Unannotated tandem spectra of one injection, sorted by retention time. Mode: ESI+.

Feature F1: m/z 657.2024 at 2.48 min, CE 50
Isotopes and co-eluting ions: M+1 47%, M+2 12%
234.7779	88
419.6821	85
485.2601	100
596.1340	82
605.6329	85

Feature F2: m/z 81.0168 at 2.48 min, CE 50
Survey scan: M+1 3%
63.0066	10
65.9933	31
77.1015	6
81.0170	100

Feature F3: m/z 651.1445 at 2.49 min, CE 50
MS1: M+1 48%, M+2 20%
207.2168	25
292.1575	25
482.1233	43
483.1227	42
497.1413	55
498.1494	73
542.1379	37
557.1664	45
615.1723	100

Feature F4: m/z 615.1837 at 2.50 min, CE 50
75.9459	7
89.0598	6
408.7157	8
482.1316	21
496.1508	51
497.1555	80
498.1500	11
504.0021	8
556.1724	68
557.1589	12
615.1835	100

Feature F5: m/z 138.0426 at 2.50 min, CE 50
94.0404	25
95.0431	56
110.0354	29
111.0386	100
120.0395	93

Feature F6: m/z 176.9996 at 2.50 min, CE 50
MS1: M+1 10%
40.9612	100
45.1889	20
46.6689	20
50.2331	21
66.8506	22
161.5040	24
175.1417	21

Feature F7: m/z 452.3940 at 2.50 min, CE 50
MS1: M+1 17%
89.0604	100
129.0502	80
300.5403	82
320.6428	73

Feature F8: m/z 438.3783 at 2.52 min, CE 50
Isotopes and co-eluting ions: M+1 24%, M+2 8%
50.3058	50
50.4372	55
50.8393	56
58.1697	55
59.3025	61
74.7180	72
89.0596	100
109.5703	59
109.6666	57
185.9048	59
233.7569	54

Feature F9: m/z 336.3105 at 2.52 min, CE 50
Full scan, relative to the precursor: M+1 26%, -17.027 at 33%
62.8698	96
64.4233	97
85.9145	96
95.0031	100
182.2810	100
203.8773	98

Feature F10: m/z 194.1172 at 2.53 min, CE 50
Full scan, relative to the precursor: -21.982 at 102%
58.0653	36
107.0493	24
135.0447	100
194.1172	70

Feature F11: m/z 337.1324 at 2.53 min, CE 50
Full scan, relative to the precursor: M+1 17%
109.0762	38
137.0172	100
168.0595	93
337.1348	85

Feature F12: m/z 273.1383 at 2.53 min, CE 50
51.0193	4
95.0443	4
95.0517	4
128.9044	5
137.0456	100
148.8985	5
167.0728	9
180.0810	14

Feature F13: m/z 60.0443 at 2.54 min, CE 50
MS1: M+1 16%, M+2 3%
42.0338	1
43.0178	35
60.0443	100

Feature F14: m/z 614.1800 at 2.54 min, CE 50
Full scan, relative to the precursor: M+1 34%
70.0958	4
99.0606	4
101.9638	4
466.1108	6
479.1160	5
480.1243	6
481.1319	14
494.1385	4
495.1466	49
496.1539	78
533.2491	3
555.1674	87
614.1804	100

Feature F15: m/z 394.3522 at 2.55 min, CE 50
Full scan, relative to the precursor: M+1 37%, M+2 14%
53.0255	52
85.8056	56
86.5267	52
106.5815	69
136.7815	67
231.6133	58
394.3484	100

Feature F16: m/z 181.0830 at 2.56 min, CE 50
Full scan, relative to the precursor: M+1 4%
45.0448	100
53.9509	16
136.5128	21

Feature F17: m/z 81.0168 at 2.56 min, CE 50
44.4588	6
63.0064	8
65.9936	17
81.0169	100

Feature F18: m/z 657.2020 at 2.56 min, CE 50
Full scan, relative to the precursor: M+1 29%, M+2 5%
89.3958	79
94.6882	73
97.9955	84
100.8573	100
210.9316	79
369.5360	76

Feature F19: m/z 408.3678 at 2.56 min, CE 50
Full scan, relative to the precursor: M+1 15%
106.1766	95
120.7169	100

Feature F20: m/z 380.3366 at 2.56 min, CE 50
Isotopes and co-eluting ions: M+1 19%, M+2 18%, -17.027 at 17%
62.4845	94
86.7424	86
111.7838	90
115.5288	98
119.8612	100
349.0543	90
351.6602	100

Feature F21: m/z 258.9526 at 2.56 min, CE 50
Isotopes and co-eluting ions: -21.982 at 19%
94.2825	31
101.7448	35
106.1792	33
119.0343	32
125.3247	35
126.0875	36
167.0730	100

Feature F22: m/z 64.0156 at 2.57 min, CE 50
51.5133	100
57.4318	88

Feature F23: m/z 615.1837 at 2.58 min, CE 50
195.0879	10
481.1316	12
495.1435	15
496.1489	55
497.1547	93
498.1504	13
556.1721	73
557.1540	14
571.1447	11
615.1823	100

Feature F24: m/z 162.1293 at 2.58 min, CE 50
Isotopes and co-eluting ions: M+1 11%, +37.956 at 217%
72.0809	52
85.0323	23
100.1122	62
154.0978	22
162.1297	100

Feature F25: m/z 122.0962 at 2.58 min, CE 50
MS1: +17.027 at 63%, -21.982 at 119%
49.7093	5
71.4740	5
86.9990	6
92.5260	6
122.0963	100

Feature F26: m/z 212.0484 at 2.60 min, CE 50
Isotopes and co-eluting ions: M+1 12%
49.0048	36
58.0652	100
97.0287	43
170.0271	98
212.0483	70

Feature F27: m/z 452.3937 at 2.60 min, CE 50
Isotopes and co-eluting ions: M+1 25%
54.6779	80
62.2110	76
67.2390	83
77.3141	100
89.0599	91
91.8652	87
103.5892	84
209.9572	90

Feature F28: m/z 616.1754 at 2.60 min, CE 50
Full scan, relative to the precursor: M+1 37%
467.0957	2
468.1021	5
481.1117	2
482.1185	6
483.1260	12
496.1333	3
497.1416	40
498.1496	62
557.1625	64
616.1755	100

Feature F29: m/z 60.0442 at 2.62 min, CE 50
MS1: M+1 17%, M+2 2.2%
42.0337	1
43.0178	35
60.0443	100

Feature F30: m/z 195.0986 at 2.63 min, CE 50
45.0334	100
89.0598	55
95.0872	14

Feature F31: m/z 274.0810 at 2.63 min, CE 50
54.0318	29
137.0461	85
138.0489	100
181.0857	40
259.8276	30

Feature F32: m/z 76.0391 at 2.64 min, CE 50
76.0393	100

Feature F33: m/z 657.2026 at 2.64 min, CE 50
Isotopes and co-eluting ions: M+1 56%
94.8237	95
111.3104	100
111.7545	84
136.1678	87
378.3709	99

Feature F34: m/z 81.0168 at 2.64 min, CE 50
43.4127	8
50.8014	8
56.2290	8
65.9936	19
81.0169	100

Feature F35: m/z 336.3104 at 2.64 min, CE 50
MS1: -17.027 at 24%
54.0978	94
70.8655	97
79.2880	91
208.7797	100
211.0621	86

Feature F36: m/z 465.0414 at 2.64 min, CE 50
60.7006	48
62.0011	50
65.6087	47
86.3290	57
102.4881	51
104.6115	49
169.6008	52
179.4949	52
329.0045	100

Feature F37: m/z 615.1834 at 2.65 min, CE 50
381.0663	10
482.1323	22
496.1514	66
497.1570	99
556.1693	99
615.1823	100

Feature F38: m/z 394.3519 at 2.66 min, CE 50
54.2815	39
60.1255	39
73.1184	42
82.4267	46
89.0600	46
136.2649	39
188.6949	41
220.6780	39
394.3477	100

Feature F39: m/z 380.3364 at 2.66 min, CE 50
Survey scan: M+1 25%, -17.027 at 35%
139.8573	74
176.1750	82
214.8538	100
274.2457	78

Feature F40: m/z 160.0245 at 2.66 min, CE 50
42.9667	88
55.4067	95
57.9064	100

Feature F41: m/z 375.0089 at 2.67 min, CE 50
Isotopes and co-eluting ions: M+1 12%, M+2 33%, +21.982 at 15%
69.9126	66
137.0461	100
166.0345	61
329.0026	86

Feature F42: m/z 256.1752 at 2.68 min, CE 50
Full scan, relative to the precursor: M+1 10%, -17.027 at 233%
139.9247	100

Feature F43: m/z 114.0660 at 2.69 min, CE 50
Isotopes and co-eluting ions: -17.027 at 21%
44.0494	88
114.0664	100

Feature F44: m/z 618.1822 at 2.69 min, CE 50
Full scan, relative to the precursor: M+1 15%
101.0600	10
233.7519	13
254.0043	13
486.1393	15
499.1532	31
500.1469	37
501.1425	100
560.1675	71

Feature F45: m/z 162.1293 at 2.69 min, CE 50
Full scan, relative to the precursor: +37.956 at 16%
40.2477	32
63.8492	34
72.0808	62
90.2166	40
100.1122	100
100.2876	34
162.1294	86

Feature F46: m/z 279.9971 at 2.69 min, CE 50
52.7295	97
85.5982	86
225.4540	100

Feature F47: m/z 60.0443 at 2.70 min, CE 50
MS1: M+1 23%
42.0337	2
43.0178	35
60.0443	100

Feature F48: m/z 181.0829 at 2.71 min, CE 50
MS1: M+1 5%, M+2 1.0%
45.0446	100
78.0171	23
118.8880	24
132.9086	19

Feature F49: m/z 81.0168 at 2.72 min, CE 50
49.3633	8
54.8691	7
65.9935	22
81.0168	100

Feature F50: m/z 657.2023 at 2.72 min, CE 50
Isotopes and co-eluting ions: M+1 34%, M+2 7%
82.0629	87
244.6170	95
462.3070	100
462.4018	92

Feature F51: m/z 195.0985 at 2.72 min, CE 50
45.0334	100
89.0599	37
171.9831	9

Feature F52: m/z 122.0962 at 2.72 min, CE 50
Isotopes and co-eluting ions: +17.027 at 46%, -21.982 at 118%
45.3557	5
122.0963	100

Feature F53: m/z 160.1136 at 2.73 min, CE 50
71.0033	30
86.0964	42
88.0757	37
116.1067	36
160.1144	100

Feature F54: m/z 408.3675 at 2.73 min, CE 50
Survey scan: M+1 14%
54.1043	84
67.7835	71
70.5581	100
91.5680	89
170.9669	81
215.8950	87

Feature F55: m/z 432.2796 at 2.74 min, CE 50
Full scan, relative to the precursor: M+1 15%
51.5489	82
65.8886	91
77.0008	84
106.7226	97
160.2527	79
273.0663	100

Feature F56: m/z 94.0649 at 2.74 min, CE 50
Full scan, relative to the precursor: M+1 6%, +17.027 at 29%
94.0650	100

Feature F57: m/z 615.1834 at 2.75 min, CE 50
67.9170	9
110.0510	8
392.0545	8
481.1258	20
482.1299	12
496.1476	54
497.1573	75
498.1520	13
556.1705	83
557.1673	19
615.1838	100

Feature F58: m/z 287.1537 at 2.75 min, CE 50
544.6562	82
686.5239	70
898.7668	100
1313.4377	87

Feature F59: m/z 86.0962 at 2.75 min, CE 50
58.0649	13
86.0961	100

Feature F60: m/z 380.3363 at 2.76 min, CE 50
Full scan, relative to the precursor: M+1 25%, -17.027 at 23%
50.4242	84
64.5514	83
89.9432	100
92.5624	84
344.0125	94

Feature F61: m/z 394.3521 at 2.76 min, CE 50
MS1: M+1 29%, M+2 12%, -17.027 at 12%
89.0600	100
101.9840	68
129.8329	59
185.2250	66
232.7317	65
394.3532	100

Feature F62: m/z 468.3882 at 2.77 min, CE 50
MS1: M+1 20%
89.0598	100
184.0742	63
202.9551	45
347.7652	45

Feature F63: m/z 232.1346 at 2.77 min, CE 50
85.0283	59
86.0960	35
160.1141	100
230.2742	21

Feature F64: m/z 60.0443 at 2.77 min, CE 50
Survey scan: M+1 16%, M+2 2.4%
42.0338	1
43.0178	37
60.0443	100

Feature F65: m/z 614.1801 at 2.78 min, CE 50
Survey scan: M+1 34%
353.4136	3
466.1085	6
480.1230	8
481.1325	13
494.1420	5
495.1452	52
496.1548	78
555.1669	72
614.1812	100

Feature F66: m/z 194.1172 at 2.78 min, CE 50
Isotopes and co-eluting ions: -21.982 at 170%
51.8297	23
67.4471	16
135.0439	100
136.6904	16
145.2577	15
160.3260	19
170.9854	14
194.1178	70

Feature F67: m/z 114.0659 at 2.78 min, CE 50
44.0494	100
114.0664	87

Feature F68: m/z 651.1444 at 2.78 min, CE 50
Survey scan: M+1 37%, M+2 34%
79.0220	14
93.9907	14
482.1222	35
483.1262	50
496.1316	18
497.1443	49
498.1483	49
541.1345	28
542.1350	18
556.1565	29
557.1638	52
592.1351	16
599.0960	17
615.1713	100
616.1730	19
651.1464	27

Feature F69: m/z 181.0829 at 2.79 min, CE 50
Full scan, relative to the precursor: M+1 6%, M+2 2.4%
50.2644	78
54.9413	84
56.4242	100
56.7735	78
98.2726	68
108.0578	85
133.2854	74

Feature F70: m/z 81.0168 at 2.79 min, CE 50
63.0064	12
65.9936	23
81.0170	100

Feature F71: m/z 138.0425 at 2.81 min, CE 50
95.0432	65
110.0349	61
111.0303	34
111.0386	94
120.0386	100

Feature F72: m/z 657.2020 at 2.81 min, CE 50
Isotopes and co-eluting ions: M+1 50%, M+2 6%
83.6733	100
134.5405	75
140.3599	80
304.0238	91
460.3780	80

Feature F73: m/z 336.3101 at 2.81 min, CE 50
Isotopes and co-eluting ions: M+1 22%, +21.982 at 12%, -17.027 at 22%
65.4128	94
146.8536	100

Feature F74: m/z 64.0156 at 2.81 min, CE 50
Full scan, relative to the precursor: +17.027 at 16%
46.8683	92
46.8990	100
48.9961	83
54.5553	85
54.6230	79

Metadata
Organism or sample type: Homo sapiens (uninfected)
Acquired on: Thermo Orbitrap Exploris 240
Treatment: vehicle (DMSO)
Time: 8 h
Health: uninfected
Material: red blood cells
This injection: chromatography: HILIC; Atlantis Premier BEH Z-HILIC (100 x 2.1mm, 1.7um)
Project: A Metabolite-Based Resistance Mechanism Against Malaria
